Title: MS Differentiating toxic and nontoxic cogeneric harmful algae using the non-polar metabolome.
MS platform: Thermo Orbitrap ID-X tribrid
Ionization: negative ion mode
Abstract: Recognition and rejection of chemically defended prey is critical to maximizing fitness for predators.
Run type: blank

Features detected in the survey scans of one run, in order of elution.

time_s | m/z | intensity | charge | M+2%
125 | 580.339 | 5.0e4 | - | -
125 | 618.385 | 4.9e4 | - | -
125 | 926.934 | 4.8e4 | - | -
125 | 681.016 | 4.6e4 | - | -
125 | 425.306 | 4.6e4 | - | -
125 | 347.013 | 4.4e4 | - | -
125 | 845.023 | 4.3e4 | - | -
125 | 471.009 | 4.2e4 | - | -
125 | 613.012 | 4.2e4 | - | -
125 | 673.030 | 4.1e4 | - | -
125 | 691.020 | 4.0e4 | - | -
125 | 1279.782 | 9.7e4 | 1 | -
125 | 428.130 | 8.3e4 | - | -
125 | 833.023 | 7.4e4 | - | -
125 | 794.950 | 5.7e4 | - | -
125 | 407.317 | 5.0e4 | - | -
125 | 431.015 | 4.7e4 | - | -
125 | 447.008 | 4.6e4 | - | -
125 | 287.013 | 4.0e4 | - | -
126 | 469.285 | 1.2e5 | - | -
126 | 419.295 | 8.3e4 | - | -
126 | 944.941 | 8.0e4 | - | -
126 | 521.215 | 7.5e4 | - | -
126 | 401.005 | 6.7e4 | - | -
126 | 545.043 | 4.3e4 | - | -
126 | 609.037 | 4.3e4 | - | -
126 | 367.231 | 9.7e4 | - | -
126 | 444.125 | 8.2e4 | - | -
126 | 201.859 | 7.9e4 | - | -
126 | 258.901 | 7.8e4 | - | -
126 | 513.311 | 7.8e4 | - | -
126 | 435.066 | 7.7e4 | - | -
126 | 159.979 | 7.2e4 | - | -
126 | 236.996 | 6.5e4 | - | -
126 | 669.017 | 6.4e4 | - | -
126 | 433.069 | 6.1e4 | - | -
126 | 296.997 | 5.8e4 | - | -
126 | 445.012 | 5.7e4 | - | -
126 | 645.018 | 5.3e4 | - | -
126 | 759.045 | 4.9e4 | - | -
126 | 513.036 | 4.7e4 | - | -
126 | 374.989 | 4.7e4 | - | -
126 | 673.050 | 4.6e4 | - | -
126 | 948.916 | 4.5e4 | - | -
126 | 394.995 | 4.5e4 | - | -
126 | 695.015 | 4.4e4 | - | -
126 | 853.031 | 4.3e4 | - | -
126 | 687.007 | 4.1e4 | - | -
126 | 709.048 | 4.1e4 | - | -
126 | 713.023 | 4.0e4 | - | -
126 | 727.038 | 4.0e4 | - | -
127 | 929.607 | 1.1e5 | 1 | -
127 | 374.239 | 9.9e4 | - | -
127 | 411.348 | 8.8e4 | - | -
127 | 933.017 | 7.2e4 | - | -
127 | 350.988 | 7.1e4 | - | -
127 | 335.013 | 7.1e4 | - | -
127 | 383.014 | 6.9e4 | - | -
127 | 410.236 | 6.9e4 | - | -
127 | 565.011 | 6.7e4 | - | -
127 | 397.332 | 6.6e4 | - | -
127 | 765.036 | 6.1e4 | - | -
127 | 677.041 | 6.1e4 | - | -
127 | 299.202 | 6.0e4 | - | -
127 | 262.995 | 5.9e4 | - | -
127 | 226.966 | 5.5e4 | - | -
127 | 843.064 | 5.2e4 | - | -
127 | 943.058 | 5.1e4 | - | -
127 | 791.052 | 5.0e4 | - | -
127 | 356.998 | 5.0e4 | - | -
127 | 903.028 | 4.7e4 | - | -
127 | 286.996 | 4.6e4 | - | -
127 | 595.001 | 4.6e4 | - | -
127 | 631.476 | 4.5e4 | - | -
127 | 378.918 | 4.4e4 | - | -
127 | 178.865 | 4.4e4 | - | -
127 | 1337.824 | 9.8e4 | 1 | -
127 | 615.299 | 8.0e4 | - | -
127 | 595.021 | 6.3e4 | - | -
127 | 400.239 | 6.3e4 | - | -
127 | 376.985 | 6.1e4 | - | -
127 | 697.048 | 5.9e4 | - | -
127 | 395.015 | 5.9e4 | - | -
127 | 703.040 | 5.8e4 | - | -
127 | 336.992 | 5.7e4 | - | -
127 | 857.043 | 5.1e4 | - | -
127 | 481.030 | 4.9e4 | - | -
127 | 807.046 | 4.8e4 | - | -
127 | 339.007 | 4.6e4 | - | -
127 | 641.023 | 4.6e4 | - | -
127 | 657.055 | 4.3e4 | - | -
127 | 380.999 | 4.3e4 | - | -
127 | 597.054 | 4.1e4 | - | -
128 | 468.993 | 6.4e4 | - | -
128 | 715.039 | 6.2e4 | - | -
128 | 583.001 | 4.9e4 | - | -
128 | 529.011 | 4.7e4 | - | -
128 | 811.021 | 4.7e4 | - | -
128 | 511.021 | 4.7e4 | - | -
128 | 769.010 | 4.5e4 | - | -
128 | 367.002 | 4.3e4 | - | -
128 | 735.296 | 9.5e4 | - | -
128 | 173.435 | 9.1e4 | - | -
128 | 368.998 | 6.9e4 | - | -
128 | 858.947 | 6.1e4 | - | -
128 | 334.994 | 5.7e4 | - | -
128 | 567.006 | 5.0e4 | - | -
128 | 379.000 | 4.8e4 | - | -
128 | 409.010 | 4.2e4 | - | -
128 | 363.007 | 4.1e4 | - | -
128 | 905.062 | 4.1e4 | - | -
128 | 362.988 | 4.1e4 | - | -
128 | 655.001 | 4.1e4 | - | -
129 | 186.999 | 6.1e4 | - | -
129 | 625.049 | 5.1e4 | - | -
129 | 959.032 | 4.9e4 | - | -
129 | 647.014 | 4.4e4 | - | -
129 | 366.983 | 4.2e4 | - | -
129 | 731.013 | 4.1e4 | - | -
130 | 427.249 | 8.4e4 | - | -
130 | 218.989 | 7.6e4 | - | -
130 | 351.008 | 6.7e4 | - | -
130 | 449.152 | 6.6e4 | - | -
130 | 537.302 | 6.4e4 | - | -
130 | 663.026 | 5.6e4 | - | -
130 | 348.992 | 5.2e4 | - | -
130 | 235.000 | 4.9e4 | - | -
130 | 463.023 | 4.5e4 | - | -
130 | 489.323 | 4.2e4 | - | -
130 | 921.056 | 4.1e4 | - | -
130 | 358.994 | 1.1e5 | - | -
130 | 994.938 | 9.3e4 | - | -
130 | 675.046 | 6.3e4 | - | -
130 | 651.026 | 6.2e4 | - | -
130 | 224.996 | 6.2e4 | - | -
130 | 432.992 | 6.1e4 | - | -
130 | 581.022 | 6.0e4 | - | -
130 | 303.007 | 6.0e4 | - | -
130 | 233.005 | 5.8e4 | - | -
130 | 429.286 | 5.8e4 | - | -
130 | 697.011 | 5.7e4 | - | -
130 | 599.013 | 5.7e4 | - | -
130 | 252.991 | 5.7e4 | - | -
130 | 615.008 | 5.5e4 | - | -
130 | 413.092 | 5.2e4 | - | -
130 | 216.990 | 4.8e4 | - | -
130 | 793.030 | 4.8e4 | - | -
130 | 298.995 | 4.3e4 | - | -
130 | 479.034 | 4.3e4 | - | -
130 | 301.011 | 4.2e4 | - | -
130 | 421.011 | 4.0e4 | - | -
131 | 564.344 | 1.2e5 | - | -
131 | 271.228 | 9.7e4 | - | -
131 | 671.267 | 9.2e4 | - | -
131 | 597.017 | 8.1e4 | - | -
131 | 440.998 | 7.4e4 | - | -
131 | 284.997 | 6.9e4 | - | -
131 | 619.019 | 6.9e4 | - | -
131 | 326.988 | 6.8e4 | - | -
131 | 246.853 | 6.8e4 | - | -
131 | 629.023 | 6.3e4 | - | -
131 | 693.036 | 6.3e4 | - | -
131 | 397.010 | 6.2e4 | - | -
131 | 383.014 | 6.2e4 | - | -
131 | 367.019 | 6.1e4 | - | -
131 | 797.042 | 6.1e4 | - | -
131 | 1395.865 | 5.9e4 | - | -
131 | 280.986 | 5.8e4 | - | -
131 | 417.087 | 5.6e4 | - | -
131 | 413.005 | 5.5e4 | - | -
131 | 627.028 | 5.5e4 | - | -
131 | 339.007 | 5.5e4 | - | -
131 | 823.021 | 5.3e4 | - | -
131 | 613.012 | 5.1e4 | - | -
131 | 719.014 | 5.0e4 | - | -
131 | 681.037 | 4.8e4 | - | -
131 | 547.002 | 4.8e4 | - | -
131 | 811.058 | 4.8e4 | - | -
131 | 419.085 | 4.7e4 | - | -
131 | 547.058 | 4.7e4 | - | -
131 | 465.055 | 4.7e4 | - | -
131 | 363.008 | 4.7e4 | - | -
131 | 709.031 | 4.7e4 | - | -
131 | 356.997 | 4.7e4 | - | -
131 | 321.017 | 4.6e4 | - | -
131 | 331.002 | 4.6e4 | - | -
131 | 437.364 | 4.6e4 | - | -
131 | 809.042 | 4.5e4 | - | -
131 | 775.039 | 4.4e4 | - | -
131 | 649.030 | 4.3e4 | - | -
131 | 749.024 | 4.3e4 | - | -
131 | 908.944 | 4.3e4 | - | -
131 | 416.999 | 4.1e4 | - | -
131 | 513.000 | 4.1e4 | - | -
131 | 534.152 | 1.1e5 | - | -
131 | 657.138 | 1.1e5 | - | -
131 | 527.317 | 8.3e4 | - | -
131 | 615.044 | 6.8e4 | - | -
131 | 665.042 | 6.7e4 | - | -
131 | 341.145 | 5.8e4 | - | -
